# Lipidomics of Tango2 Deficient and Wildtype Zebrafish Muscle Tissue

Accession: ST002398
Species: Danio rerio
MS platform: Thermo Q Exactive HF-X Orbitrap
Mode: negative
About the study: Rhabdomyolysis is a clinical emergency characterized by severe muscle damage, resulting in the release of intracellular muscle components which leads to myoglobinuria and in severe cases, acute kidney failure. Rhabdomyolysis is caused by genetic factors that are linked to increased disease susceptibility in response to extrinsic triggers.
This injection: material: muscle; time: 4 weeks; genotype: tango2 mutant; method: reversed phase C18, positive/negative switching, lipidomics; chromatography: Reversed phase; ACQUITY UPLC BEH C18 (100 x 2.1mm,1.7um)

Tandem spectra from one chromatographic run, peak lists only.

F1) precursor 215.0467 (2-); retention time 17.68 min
[(60.5799, 3.3), (116.9948, 3.7), (122.8938, 4.3), (125.8725, 100.0), (126.8802, 7.4), (128.9952, 5.4), (157.8625, 30.4), (159.0424, 4.3), (166.9923, 10.0), (170.8707, 4.3), (182.8589, 52.3), (194.9877, 17.2), (195.0062, 4.0), (219.1095, 8.9)]

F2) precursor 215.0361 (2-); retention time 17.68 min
[(116.9948, 3.4), (122.8932, 3.4), (125.8725, 100.0), (126.8803, 7.7), (128.9950, 4.7), (153.1277, 3.2), (157.8627, 29.9), (159.0423, 4.4), (166.9916, 9.0), (170.8708, 3.6), (182.8595, 50.3), (194.9879, 14.8), (195.0063, 3.3), (219.0951, 7.6)]

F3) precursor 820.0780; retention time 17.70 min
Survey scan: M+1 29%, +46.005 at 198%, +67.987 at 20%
[(215.7544, 56.4), (215.7813, 84.4), (313.0726, 13.4), (316.3027, 17.2), (750.9037, 14.4), (820.0689, 100.0)]

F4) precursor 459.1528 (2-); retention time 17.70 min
[(60.5845, 3.3), (69.3974, 2.1), (116.9276, 2.1), (160.8419, 2.3), (218.9891, 4.6), (219.0137, 3.6), (245.0910, 100.0), (258.7329, 2.1), (459.1515, 29.0)]

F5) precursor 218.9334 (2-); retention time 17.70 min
[(129.8667, 23.0), (142.8973, 18.3), (157.8846, 11.9), (158.8919, 20.9), (159.8931, 20.7), (160.8417, 100.0), (170.9872, 15.2), (174.9898, 48.3), (178.9923, 20.2), (198.9813, 36.1), (198.9987, 22.5), (201.8347, 18.4), (215.2366, 21.9), (215.2629, 45.0)]

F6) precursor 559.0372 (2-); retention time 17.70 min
[(51.5672, 2.2), (60.6124, 3.7), (60.8506, 1.9), (63.9334, 2.0), (71.1038, 2.0), (82.3890, 2.0), (218.1531, 10.5), (218.1795, 3.5), (222.2328, 1.9), (357.5659, 2.4), (418.8995, 2.1), (478.9959, 2.7), (559.0363, 100.0)]

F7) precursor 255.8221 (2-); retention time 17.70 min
[(112.9847, 3.2), (219.8455, 100.0)]

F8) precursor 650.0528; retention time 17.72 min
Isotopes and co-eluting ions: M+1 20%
[(60.9311, 6.9), (60.9344, 6.2), (100.8651, 2.9), (213.0134, 16.9), (230.8388, 3.3), (367.0216, 3.3), (382.8202, 3.9), (435.0227, 11.0), (436.0269, 11.3), (650.0511, 100.0)]

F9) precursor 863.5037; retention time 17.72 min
[(213.0145, 30.5), (215.9623, 100.0), (435.0280, 9.7), (698.4427, 10.3), (723.2902, 9.8)]

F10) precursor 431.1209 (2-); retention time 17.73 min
[(57.0085, 4.7), (60.7548, 7.5), (143.0494, 5.5), (160.8416, 5.9), (171.0559, 5.2), (173.0582, 48.3), (187.0978, 4.5), (199.0373, 82.6), (215.9266, 12.9), (215.9534, 20.9), (231.0122, 6.6), (231.0752, 100.0), (390.9976, 12.4), (411.0054, 13.9)]

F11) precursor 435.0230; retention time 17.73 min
[(114.1023, 0.7), (152.9962, 0.6), (162.8383, 0.7), (257.7488, 0.6), (306.9970, 0.6), (327.0042, 2.8), (335.3012, 0.6), (342.9576, 0.6), (347.0114, 1.8), (374.9902, 0.9), (376.0630, 0.7), (376.4304, 0.6), (415.0141, 2.4), (435.0234, 100.0)]

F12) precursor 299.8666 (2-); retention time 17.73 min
[(68.9949, 15.9), (112.9847, 38.5), (187.9414, 9.4), (217.3797, 10.1), (219.8456, 24.6), (221.8425, 43.7), (242.9200, 4.5), (246.8680, 8.3), (248.8664, 18.3), (260.8854, 15.2), (261.8931, 48.1), (262.8813, 26.6), (263.8900, 100.0), (299.8671, 4.3)]

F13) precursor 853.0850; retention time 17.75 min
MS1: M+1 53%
[(60.9325, 37.7), (79.9846, 15.1), (89.0403, 15.8), (213.0145, 24.3), (267.8554, 16.8), (382.1427, 17.5), (702.4493, 28.9), (783.0273, 15.7), (853.0917, 100.0)]

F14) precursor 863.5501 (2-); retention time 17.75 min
[(60.6148, 35.0), (67.2602, 36.5), (73.0709, 31.9), (94.6419, 28.3), (101.0363, 30.7), (104.7191, 27.4), (118.4968, 27.0), (166.5167, 27.0), (167.6680, 30.4), (213.0139, 87.8), (218.0278, 100.0), (218.0533, 53.5), (246.0699, 32.6), (435.0201, 29.9)]

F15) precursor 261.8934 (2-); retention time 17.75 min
[(99.9247, 7.7), (153.8678, 5.3), (160.8416, 37.7), (202.8871, 9.6), (210.8914, 8.5), (217.6035, 8.5), (219.8455, 100.0), (220.8531, 5.8), (223.8397, 24.4), (224.9076, 7.6), (228.9028, 20.8), (242.9191, 22.9), (246.8696, 40.7), (261.8929, 51.9)]

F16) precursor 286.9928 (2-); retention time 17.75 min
[(60.6322, 2.7), (60.6352, 3.8), (73.0395, 3.4), (163.2038, 2.7), (216.9884, 3.9), (217.5752, 9.2), (217.6021, 6.3), (226.9915, 5.2), (236.9944, 4.6), (238.9923, 3.4), (246.9997, 4.5), (266.9846, 24.7), (275.4526, 2.8), (286.9924, 100.0)]

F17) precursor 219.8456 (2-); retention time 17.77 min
[(129.8665, 2.2), (143.8984, 1.2), (158.8861, 1.2), (159.8944, 1.9), (160.8416, 10.6), (160.8921, 0.5), (161.8563, 0.8), (184.8766, 1.0), (187.8888, 0.9), (201.8343, 1.4), (201.8803, 0.6), (202.8869, 1.5), (215.8464, 0.5), (219.8456, 100.0)]

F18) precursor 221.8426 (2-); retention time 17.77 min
[(60.9342, 0.9), (145.8985, 0.9), (160.8856, 0.8), (161.8944, 1.9), (162.8386, 13.0), (176.8374, 1.5), (184.8766, 0.7), (186.8738, 0.7), (189.8891, 0.6), (202.8873, 0.9), (203.8317, 2.6), (203.8757, 0.8), (204.8840, 1.0), (221.8426, 100.0)]

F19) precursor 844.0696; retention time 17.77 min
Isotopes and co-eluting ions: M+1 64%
[(60.5748, 22.7), (84.4945, 20.2), (127.5824, 23.3), (155.3062, 25.0), (219.3041, 100.0)]

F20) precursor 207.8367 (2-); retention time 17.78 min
[(125.8725, 53.8), (127.8695, 100.0), (157.8624, 14.7), (159.8596, 26.1), (161.8850, 3.2), (162.8386, 46.3), (163.8465, 42.9), (176.8584, 7.6), (207.8386, 5.4)]

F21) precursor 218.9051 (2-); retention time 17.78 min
[(128.8702, 21.0), (129.8664, 25.6), (142.8979, 17.0), (157.8847, 21.4), (158.8938, 43.0), (159.8932, 20.3), (160.8416, 100.0), (170.9863, 23.0), (174.9898, 87.4), (178.9925, 25.5), (190.9937, 17.8), (198.9818, 38.3), (198.9994, 26.4), (201.8351, 22.0)]

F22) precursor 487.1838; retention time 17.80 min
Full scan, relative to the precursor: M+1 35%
[(58.0289, 3.7), (60.9335, 5.2), (60.9365, 5.5), (73.0397, 76.2), (85.0397, 8.9), (173.0585, 7.1), (187.9422, 4.3), (259.1068, 100.0), (487.1838, 65.6)]

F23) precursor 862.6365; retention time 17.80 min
[(213.0153, 82.5), (219.0749, 94.6), (219.0997, 100.0), (412.0932, 47.5), (415.3227, 41.0), (758.1940, 41.4)]

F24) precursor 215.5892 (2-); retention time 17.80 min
[(122.8937, 2.7), (125.8725, 100.0), (126.8805, 7.0), (157.8625, 25.6), (159.0428, 2.4), (166.9923, 2.2), (170.8710, 3.5), (182.8600, 7.6), (194.9877, 4.4), (219.0935, 3.7)]

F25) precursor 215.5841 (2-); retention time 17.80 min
[(125.8725, 100.0), (126.8804, 8.5), (157.8626, 30.3), (166.9927, 2.6), (170.8705, 2.9), (182.8596, 13.0), (194.9885, 4.0), (219.0781, 2.9)]

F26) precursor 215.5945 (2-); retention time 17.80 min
[(122.8933, 2.8), (125.8725, 100.0), (126.8804, 7.0), (157.8626, 27.0), (166.9920, 2.3), (170.8712, 3.6), (182.8602, 7.1), (194.9873, 4.9), (219.0833, 3.3)]

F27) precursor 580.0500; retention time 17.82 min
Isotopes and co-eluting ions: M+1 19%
[(60.9354, 2.2), (94.0682, 0.8), (250.1044, 1.1), (258.2070, 0.8), (301.7101, 1.7), (367.0355, 9.5), (559.0370, 2.0), (560.0444, 1.9), (580.0503, 100.0)]

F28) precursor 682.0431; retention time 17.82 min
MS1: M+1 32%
[(77.8896, 3.8), (95.8770, 3.9), (143.0105, 17.3), (194.0741, 3.7), (213.0146, 32.2), (219.1081, 14.9), (229.0096, 5.8), (453.0336, 100.0), (650.0541, 10.8), (682.0433, 44.7)]

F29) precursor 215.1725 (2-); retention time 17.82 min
[(122.8935, 2.8), (125.8725, 100.0), (126.8804, 8.2), (157.8625, 28.4), (159.0424, 2.4), (166.9922, 5.1), (170.8705, 3.7), (182.8593, 30.5), (194.9871, 9.0), (195.0063, 2.1), (219.1047, 4.6)]

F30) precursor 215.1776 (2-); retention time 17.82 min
[(122.8933, 2.8), (125.8725, 100.0), (126.8803, 6.3), (128.9949, 2.9), (157.8626, 30.2), (166.9919, 4.4), (170.8704, 3.5), (182.8594, 28.0), (194.9872, 9.0), (195.0062, 2.3), (219.1064, 4.5)]

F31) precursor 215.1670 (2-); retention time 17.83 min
[(60.5791, 2.3), (122.8938, 2.7), (125.8724, 100.0), (126.8805, 6.4), (128.9955, 2.0), (157.8625, 30.7), (159.0425, 3.4), (166.9928, 7.3), (170.8705, 2.8), (182.8595, 32.9), (194.9877, 7.9), (195.0065, 2.2), (215.1662, 2.1), (219.0956, 4.7)]

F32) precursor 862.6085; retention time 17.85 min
[(100.1264, 42.8), (199.0474, 47.5), (213.0155, 100.0), (237.0577, 47.3), (372.0348, 47.6), (660.9238, 48.0)]

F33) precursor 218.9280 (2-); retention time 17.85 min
[(60.9397, 16.7), (129.8664, 33.7), (142.8974, 22.8), (157.8849, 19.1), (158.8935, 33.5), (159.8933, 17.9), (160.8417, 100.0), (174.9895, 54.7), (175.0374, 16.5), (178.9921, 18.9), (184.8768, 18.8), (198.9809, 30.5), (198.9993, 23.5), (201.8352, 37.4)]

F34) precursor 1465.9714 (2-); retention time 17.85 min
[(142.7568, 80.4), (159.0784, 68.5), (172.4246, 75.8), (202.2003, 77.8), (459.0300, 76.0), (511.9249, 91.4), (569.3711, 77.2), (578.7615, 72.0), (701.6348, 93.1), (701.7707, 100.0)]

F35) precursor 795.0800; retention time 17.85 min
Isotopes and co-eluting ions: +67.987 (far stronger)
[(60.9293, 36.5), (60.9324, 63.9), (184.9053, 27.3), (207.0206, 28.1), (281.6932, 33.1), (371.7635, 28.9), (386.6720, 33.8), (701.6330, 45.4), (795.0764, 100.0)]

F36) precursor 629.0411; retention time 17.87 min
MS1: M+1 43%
[(68.9523, 1.9), (172.8591, 2.3), (391.0054, 1.7), (485.4309, 1.7), (502.0640, 2.1), (609.0334, 3.2), (629.0396, 100.0)]

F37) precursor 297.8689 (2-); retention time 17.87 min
[(112.9850, 3.0), (125.8725, 3.9), (202.8869, 2.3), (210.8935, 2.1), (219.1165, 3.5), (219.8457, 39.5), (228.9034, 4.2), (242.9191, 3.2), (246.8691, 18.5), (259.8975, 2.6), (260.8850, 27.2), (261.8930, 100.0), (297.8693, 3.2)]

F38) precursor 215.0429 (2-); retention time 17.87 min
[(60.5801, 2.3), (122.8936, 5.2), (125.8725, 100.0), (126.8803, 6.3), (128.9949, 3.6), (153.1281, 3.1), (157.8625, 32.2), (159.0428, 3.3), (166.9922, 6.8), (170.8708, 4.7), (182.8591, 41.8), (194.9879, 9.7), (195.0058, 2.7), (219.1203, 3.7)]

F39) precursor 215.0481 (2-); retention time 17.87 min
[(60.5797, 2.1), (122.8935, 4.8), (125.8725, 100.0), (126.8802, 7.6), (128.9953, 2.3), (157.8626, 29.7), (159.0425, 3.1), (166.9926, 6.5), (170.8705, 3.8), (182.8598, 32.3), (194.9877, 9.4), (195.0055, 2.0), (197.1183, 2.9), (219.1001, 6.0)]

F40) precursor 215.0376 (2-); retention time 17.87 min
[(122.8935, 4.0), (125.8725, 100.0), (126.8804, 7.0), (153.1276, 2.3), (157.8627, 29.7), (159.0422, 3.2), (166.9919, 7.7), (170.8706, 5.1), (182.8593, 37.9), (186.8979, 3.1), (194.9876, 10.8), (195.0062, 2.8), (197.1186, 2.3), (219.0839, 4.7)]

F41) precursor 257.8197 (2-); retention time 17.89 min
[(215.7677, 3.9), (219.8456, 47.2), (221.8426, 100.0), (257.8192, 2.1)]

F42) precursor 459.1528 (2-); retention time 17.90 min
[(60.6112, 3.8), (105.8411, 2.2), (127.5778, 2.0), (218.1489, 8.3), (218.1741, 2.7), (245.0912, 100.0), (398.9909, 2.9), (416.0366, 2.5), (459.1521, 26.2)]

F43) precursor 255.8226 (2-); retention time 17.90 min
[(112.9847, 2.4), (219.8455, 100.0)]

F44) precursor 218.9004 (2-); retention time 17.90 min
[(60.9346, 20.1), (129.8663, 32.5), (142.8971, 21.0), (157.8846, 18.2), (158.8919, 35.4), (159.8935, 17.7), (160.8416, 100.0), (170.9871, 25.2), (174.9899, 82.7), (175.0368, 25.7), (178.9926, 21.4), (198.9808, 37.9), (199.0001, 36.3), (201.8351, 43.3)]

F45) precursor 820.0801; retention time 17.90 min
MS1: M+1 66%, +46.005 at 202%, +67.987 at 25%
[(60.9313, 39.0), (119.9745, 16.2), (301.7098, 35.4), (486.6884, 17.4), (820.0712, 100.0)]

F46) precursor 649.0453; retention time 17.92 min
[(58.0213, 1.6), (63.8978, 1.3), (137.1022, 1.5), (213.0146, 3.5), (215.9746, 15.8), (347.8962, 1.6), (387.0268, 1.9), (435.0240, 20.7), (519.2937, 1.6), (580.0485, 2.4), (616.3485, 1.6), (629.0418, 4.8), (649.0463, 100.0)]

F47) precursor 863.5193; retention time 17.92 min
[(60.9412, 78.7), (169.1743, 32.8), (207.9274, 36.3), (213.0140, 61.8), (247.9027, 33.2), (710.7133, 100.0)]

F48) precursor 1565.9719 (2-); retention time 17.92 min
[(125.9736, 41.2), (127.4138, 32.5), (136.0024, 35.1), (166.6050, 40.4), (218.7350, 100.0), (218.7600, 58.1), (497.2616, 33.6), (592.0539, 36.5), (788.7759, 36.5), (840.4966, 34.8)]

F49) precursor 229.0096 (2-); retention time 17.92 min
[(80.9159, 32.9), (99.9250, 6.8), (100.9251, 7.1), (125.8726, 12.8), (157.8624, 3.4), (181.0081, 1.9), (181.8973, 4.0), (186.8734, 1.9), (188.9973, 1.9), (204.8838, 6.4), (209.0033, 3.4), (218.7453, 3.3), (229.0099, 100.0), (246.9321, 2.3)]

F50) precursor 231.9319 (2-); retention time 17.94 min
[(84.9378, 24.9), (99.9249, 97.9), (100.9327, 37.6), (115.9199, 63.6), (116.9277, 46.7), (127.8695, 44.1), (129.9358, 31.1), (142.9435, 30.4), (143.9514, 48.6), (144.9228, 25.8), (159.8596, 13.9), (175.9415, 100.0), (186.9343, 45.7), (187.9417, 62.3)]

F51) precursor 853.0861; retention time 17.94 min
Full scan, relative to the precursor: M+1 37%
[(218.0380, 100.0), (301.7015, 22.2), (464.0402, 17.7), (853.0978, 88.0)]

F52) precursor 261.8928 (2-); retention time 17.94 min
[(153.8678, 5.4), (160.8416, 37.0), (202.8883, 6.5), (210.8922, 10.4), (217.3921, 9.6), (219.8456, 100.0), (220.8524, 7.9), (223.8396, 39.2), (224.9082, 10.5), (225.7986, 5.5), (228.9026, 24.0), (242.9187, 22.8), (246.8693, 41.8), (261.8931, 51.4)]

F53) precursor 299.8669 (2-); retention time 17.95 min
[(68.9948, 12.6), (112.9847, 42.8), (187.9424, 4.1), (217.9997, 10.1), (219.8458, 19.7), (221.8424, 38.3), (242.9188, 4.2), (246.8693, 8.1), (248.8663, 17.9), (260.8850, 11.6), (261.8929, 45.9), (262.8820, 28.6), (263.8900, 100.0), (299.8668, 4.6)]

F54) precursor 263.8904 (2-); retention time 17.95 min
[(99.9248, 6.4), (155.8648, 6.0), (162.8387, 50.9), (210.8918, 5.6), (212.8910, 4.8), (217.9986, 9.7), (221.8424, 100.0), (222.8504, 8.2), (228.9036, 10.9), (230.8999, 11.0), (242.9189, 7.0), (244.9152, 11.2), (248.8659, 42.9), (263.8898, 52.6)]

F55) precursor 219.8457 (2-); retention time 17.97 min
[(129.8666, 2.0), (143.8986, 0.7), (159.8942, 1.3), (160.8417, 5.3), (166.8662, 0.5), (184.8760, 1.1), (187.8886, 0.5), (201.8350, 1.4), (201.8811, 1.0), (202.8872, 1.9), (219.8456, 100.0)]

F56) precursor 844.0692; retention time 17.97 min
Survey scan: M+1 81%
[(62.0508, 83.4), (101.9903, 75.7), (223.1998, 80.0), (514.9644, 87.0), (611.2045, 100.0)]

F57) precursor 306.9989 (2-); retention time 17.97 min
[(60.7529, 4.8), (60.7561, 2.8), (121.0118, 2.8), (130.9823, 2.8), (158.9779, 3.0), (163.6256, 3.1), (215.9233, 14.3), (215.9503, 13.8), (216.9903, 3.2), (240.9893, 5.5), (266.9871, 6.1), (278.9862, 3.6), (286.9918, 33.2), (307.0002, 100.0)]

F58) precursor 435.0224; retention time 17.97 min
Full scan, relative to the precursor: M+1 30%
[(215.9279, 6.1), (305.9676, 0.6), (327.0052, 1.9), (336.1071, 0.5), (347.0103, 2.7), (367.0185, 1.4), (374.9919, 0.7), (386.9925, 0.5), (395.0084, 1.2), (415.0150, 2.1), (435.0234, 100.0)]

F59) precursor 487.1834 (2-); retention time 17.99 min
[(51.9071, 3.9), (73.0398, 75.8), (85.0396, 7.3), (93.1742, 4.9), (96.7970, 4.3), (122.6211, 4.3), (173.0584, 6.5), (183.0023, 4.4), (184.6415, 4.2), (218.0806, 26.3), (259.1070, 100.0), (264.0988, 4.3), (282.0262, 3.7), (487.1848, 61.4)]

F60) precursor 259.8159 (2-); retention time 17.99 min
[(203.8322, 3.0), (217.8502, 2.9), (219.0957, 3.1), (221.8426, 100.0), (223.8396, 63.6), (259.8174, 4.2)]

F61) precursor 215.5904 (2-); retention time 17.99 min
[(122.8935, 3.1), (125.8725, 100.0), (126.8803, 8.3), (157.8626, 25.4), (170.8705, 4.8), (182.8596, 5.6), (194.9877, 3.0)]

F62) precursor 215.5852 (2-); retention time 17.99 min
[(122.8934, 3.3), (125.8725, 100.0), (126.8803, 7.4), (157.8626, 25.0), (170.8711, 4.1), (182.8601, 5.9), (194.9877, 3.2)]

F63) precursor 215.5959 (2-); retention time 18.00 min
[(122.8933, 3.1), (125.8725, 100.0), (126.8802, 7.0), (157.8626, 28.0), (170.8703, 3.8), (182.8583, 5.3), (194.9877, 2.4), (219.0770, 3.1)]

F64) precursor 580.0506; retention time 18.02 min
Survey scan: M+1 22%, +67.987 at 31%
[(60.9356, 1.7), (112.8994, 0.8), (224.8159, 0.8), (313.6913, 0.8), (367.0359, 8.1), (559.0325, 1.7), (560.0476, 1.9), (580.0504, 100.0)]

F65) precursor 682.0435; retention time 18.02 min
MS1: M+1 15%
[(143.0107, 16.4), (213.0141, 28.8), (218.9992, 16.4), (255.9717, 3.6), (261.0631, 3.4), (301.7062, 3.6), (453.0339, 100.0), (453.1072, 5.2), (650.0490, 9.4), (682.0439, 51.8)]

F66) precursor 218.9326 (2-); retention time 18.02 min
[(61.9873, 17.7), (129.8665, 41.2), (142.8974, 22.1), (158.8925, 27.6), (159.8935, 16.1), (160.8415, 100.0), (170.9871, 23.5), (174.9895, 50.8), (184.8768, 22.3), (198.9818, 29.3), (199.0000, 22.3), (201.8352, 55.6), (201.8789, 20.6), (202.8869, 21.7)]

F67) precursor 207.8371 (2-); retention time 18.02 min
[(125.8725, 52.7), (127.8695, 100.0), (157.8625, 13.4), (159.8595, 25.3), (161.8850, 2.9), (162.8386, 40.9), (163.8465, 41.3), (176.8579, 3.1), (207.8390, 4.3), (219.0941, 2.3)]

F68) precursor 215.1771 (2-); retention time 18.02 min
[(122.8931, 3.8), (125.8725, 100.0), (126.8803, 7.0), (157.8626, 29.6), (166.9921, 3.0), (170.8701, 4.4), (182.8593, 16.0), (186.8978, 2.1), (194.9876, 5.2), (219.0839, 3.3)]

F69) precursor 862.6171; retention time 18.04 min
[(89.9418, 32.1), (197.0491, 41.6), (213.0150, 100.0), (238.9786, 34.8), (256.2482, 31.4), (733.4022, 35.5)]

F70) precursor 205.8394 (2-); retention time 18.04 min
[(123.8769, 2.0), (125.8725, 100.0), (157.8626, 22.4), (160.8416, 27.8), (161.8495, 26.4), (174.8605, 3.0), (205.8406, 3.5)]

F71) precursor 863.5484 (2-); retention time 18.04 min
[(60.9339, 100.0), (95.2473, 35.0), (101.4799, 28.8), (142.4197, 33.0), (171.9552, 37.8), (182.1716, 32.6), (213.0144, 91.2), (230.4098, 32.5), (332.8557, 34.2), (368.3764, 32.5), (435.0217, 52.4), (701.8995, 51.4)]

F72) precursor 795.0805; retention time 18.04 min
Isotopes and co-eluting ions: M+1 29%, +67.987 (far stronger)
[(60.9382, 54.5), (60.9412, 36.9), (117.1388, 23.4), (709.2459, 87.3), (777.1768, 28.7), (795.0745, 100.0)]

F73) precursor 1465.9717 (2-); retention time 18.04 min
[(104.3096, 35.2), (174.4836, 33.6), (260.7016, 28.7), (279.2547, 35.1), (301.6479, 32.8), (709.4059, 100.0)]

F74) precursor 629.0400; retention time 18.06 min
[(109.0907, 1.5), (121.0301, 1.5), (123.1059, 1.9), (217.0126, 8.8), (217.0385, 3.6), (229.9223, 1.8), (280.8368, 2.0), (368.9930, 1.6), (508.8219, 1.9), (541.0309, 2.0), (609.0281, 3.1), (626.1057, 1.6), (629.0397, 100.0)]

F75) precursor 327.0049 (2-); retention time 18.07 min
[(57.6995, 1.8), (60.5800, 4.3), (64.3437, 2.1), (67.8110, 2.1), (72.9041, 1.9), (82.4449, 1.8), (162.9551, 1.8), (192.5076, 1.8), (219.1163, 6.8), (240.9874, 2.2), (278.9883, 1.9), (286.9918, 9.3), (307.0000, 25.2), (327.0060, 100.0)]

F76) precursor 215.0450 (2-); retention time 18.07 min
[(61.9875, 2.5), (122.8935, 5.4), (125.8725, 100.0), (126.8802, 7.1), (127.8697, 2.1), (157.8626, 27.2), (159.0424, 3.3), (166.9921, 4.8), (170.8706, 3.0), (182.8595, 27.1), (186.8981, 3.8), (194.9879, 8.3), (219.1134, 4.5)]

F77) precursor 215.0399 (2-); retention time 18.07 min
[(122.8935, 6.1), (125.8725, 100.0), (126.8801, 7.5), (128.9952, 2.2), (157.8627, 26.9), (159.0424, 2.3), (166.9927, 3.3), (170.8704, 5.0), (182.8598, 19.1), (186.8976, 4.4), (194.9879, 6.5), (219.1089, 4.0)]

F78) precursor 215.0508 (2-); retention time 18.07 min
[(61.9874, 2.0), (122.8934, 5.6), (125.8725, 100.0), (126.8800, 7.7), (157.8627, 26.6), (159.0421, 2.9), (166.9922, 4.3), (170.8708, 4.6), (182.8593, 19.9), (186.8973, 3.8), (194.9890, 6.6), (195.0063, 2.3), (219.0886, 4.8)]

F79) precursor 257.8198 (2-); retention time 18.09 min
[(219.8456, 45.7), (221.8426, 100.0), (257.8197, 2.9)]

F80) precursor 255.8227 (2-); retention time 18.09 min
[(219.8455, 100.0)]

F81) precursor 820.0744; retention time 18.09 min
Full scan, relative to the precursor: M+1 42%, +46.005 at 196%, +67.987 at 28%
[(61.9872, 8.5), (91.9949, 7.8), (215.7676, 100.0), (269.9393, 8.6), (301.7065, 15.9), (399.2889, 8.6), (820.0807, 43.3)]

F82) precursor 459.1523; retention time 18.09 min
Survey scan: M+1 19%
[(160.8420, 2.2), (218.9924, 6.0), (219.0172, 3.2), (245.0910, 100.0), (351.8475, 2.3), (378.9893, 2.9), (459.1510, 27.9)]

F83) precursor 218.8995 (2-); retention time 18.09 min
[(61.9873, 41.1), (127.8696, 36.7), (128.8700, 26.2), (129.8668, 56.6), (158.8926, 35.8), (160.8418, 100.0), (170.9871, 38.8), (172.8830, 25.6), (174.9897, 91.1), (178.9926, 28.2), (184.8764, 30.4), (198.9819, 47.0), (199.0001, 34.4), (201.8350, 57.9)]

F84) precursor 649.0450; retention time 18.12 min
[(60.9316, 4.5), (60.9347, 1.8), (213.0139, 3.5), (261.2489, 1.5), (327.0058, 1.8), (341.0008, 1.9), (347.0152, 2.5), (387.0285, 3.0), (435.0229, 18.1), (527.8517, 1.7), (629.0347, 2.4), (649.0460, 100.0)]

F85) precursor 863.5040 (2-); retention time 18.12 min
[(60.7515, 51.7), (61.6744, 14.1), (65.1581, 16.9), (72.2956, 15.7), (107.9940, 15.0), (112.2389, 16.1), (169.7037, 17.1), (213.0147, 38.5), (215.9544, 100.0), (215.9815, 65.5), (305.8320, 17.2), (346.3021, 18.1)]

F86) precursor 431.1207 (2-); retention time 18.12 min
[(60.5820, 4.2), (67.5851, 3.7), (155.0377, 4.0), (160.8418, 4.7), (173.0583, 43.9), (199.0376, 70.6), (219.0033, 17.8), (231.0108, 3.8), (231.0753, 100.0), (390.9965, 7.7), (397.8524, 3.8), (411.0034, 14.3), (412.0126, 5.8), (431.1150, 17.3)]

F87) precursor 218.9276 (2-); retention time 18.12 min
[(61.9873, 29.1), (129.8667, 49.4), (158.8922, 32.2), (160.8418, 100.0), (170.9875, 19.6), (172.8829, 21.6), (174.9896, 72.5), (175.0371, 19.6), (184.8766, 24.2), (198.9818, 32.7), (199.0004, 22.9), (201.8351, 73.2), (202.8867, 23.7), (217.4264, 53.4)]

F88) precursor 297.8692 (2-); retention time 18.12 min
[(60.6407, 3.0), (112.9847, 4.1), (125.8724, 3.5), (134.8940, 2.5), (217.4182, 10.7), (219.8456, 45.5), (220.8528, 2.7), (228.9026, 4.4), (242.9197, 3.8), (246.8694, 20.8), (260.8849, 26.2), (261.8929, 100.0), (279.8584, 2.7), (297.8706, 3.5)]

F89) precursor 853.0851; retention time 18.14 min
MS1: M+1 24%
[(60.9328, 40.3), (415.2219, 19.1), (536.6794, 22.2), (701.5986, 42.7), (719.4463, 22.4), (853.0957, 100.0)]

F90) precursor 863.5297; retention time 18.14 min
[(72.8910, 30.5), (213.0147, 75.0), (218.0259, 97.0), (218.0515, 100.0), (435.0206, 43.8), (555.5782, 39.7)]

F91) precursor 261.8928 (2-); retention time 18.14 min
[(153.8681, 4.9), (160.8418, 29.7), (202.8873, 7.9), (210.8922, 11.3), (219.8455, 100.0), (220.8531, 5.7), (223.8395, 42.2), (224.9080, 7.2), (225.8370, 5.7), (228.9028, 21.4), (242.9186, 17.9), (246.8693, 41.6), (261.8928, 54.9), (279.8587, 8.5)]
